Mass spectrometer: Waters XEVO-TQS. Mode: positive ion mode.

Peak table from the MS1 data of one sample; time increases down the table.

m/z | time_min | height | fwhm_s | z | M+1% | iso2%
300.708 | 0.13 | 4.5e6 | 28 | - | - | -
123.606 | 0.15 | 4.5e6 | 5 | - | - | -
300.452 | 0.15 | 3.6e6 | 12 | - | - | -
74.258 | 0.17 | 3.9e6 | 37 | - | - | -
118.998 | 0.17 | 3.4e6 | 11 | - | - | -
128.278 | 0.17 | 3.4e6 | 4 | - | - | -
84.691 | 0.18 | 3.8e6 | 13 | - | - | -
117.461 | 0.18 | 3.7e6 | 10 | - | - | -
112.853 | 0.20 | 3.9e6 | 8 | - | - | -
156.953 | 0.20 | 3.4e6 | 9 | - | - | -
98.260 | 0.20 | 3.0e6 | 13 | - | - | -
165.273 | 0.22 | 5.1e6 | 71 | - | - | -
156.889 | 0.22 | 4.8e6 | 20 | - | - | -
177.242 | 0.22 | 3.8e6 | 9 | - | - | -
140.823 | 0.22 | 3.7e6 | 25 | - | - | -
61.137 | 0.23 | 3.4e6 | 16 | - | - | -
142.743 | 0.25 | 5.4e6 | 17 | - | - | -
282.915 | 0.25 | 3.4e6 | 7 | - | - | -
145.304 | 0.27 | 3.9e6 | 10 | - | - | -
60.945 | 0.27 | 3.7e6 | 60 | - | - | -
140.567 | 0.27 | 3.6e6 | 9 | - | - | -
147.800 | 0.27 | 3.3e6 | 9 | - | - | -
190.811 | 0.27 | 3.2e6 | 10 | - | - | -
301.092 | 0.28 | 4.5e6 | 15 | - | - | -
150.104 | 0.28 | 4.4e6 | 35 | - | - | -
147.992 | 0.28 | 3.1e6 | 8 | - | - | -
116.181 | 0.28 | 2.8e6 | 10 | - | - | -
116.117 | 0.30 | 4.3e6 | 20 | - | - | -
194.076 | 0.30 | 4.1e6 | 12 | - | - | -
130.006 | 0.30 | 4.1e6 | 14 | - | - | -
199.516 | 0.30 | 3.9e6 | 9 | - | - | -
194.012 | 0.30 | 3.4e6 | 9 | - | - | -
198.748 | 0.32 | 3.4e6 | 10 | - | - | -
279.138 | 0.32 | 3.3e6 | 7 | - | - | -
198.620 | 0.32 | 2.7e6 | 6 | - | - | -
155.928 | 0.32 | 2.6e6 | 9 | - | - | -
87.955 | 0.32 | 2.5e6 | 10 | - | - | -
193.884 | 0.33 | 4.5e6 | 10 | - | - | -
123.670 | 0.33 | 3.8e6 | 19 | - | - | -
199.132 | 0.33 | 3.5e6 | 9 | - | - | -
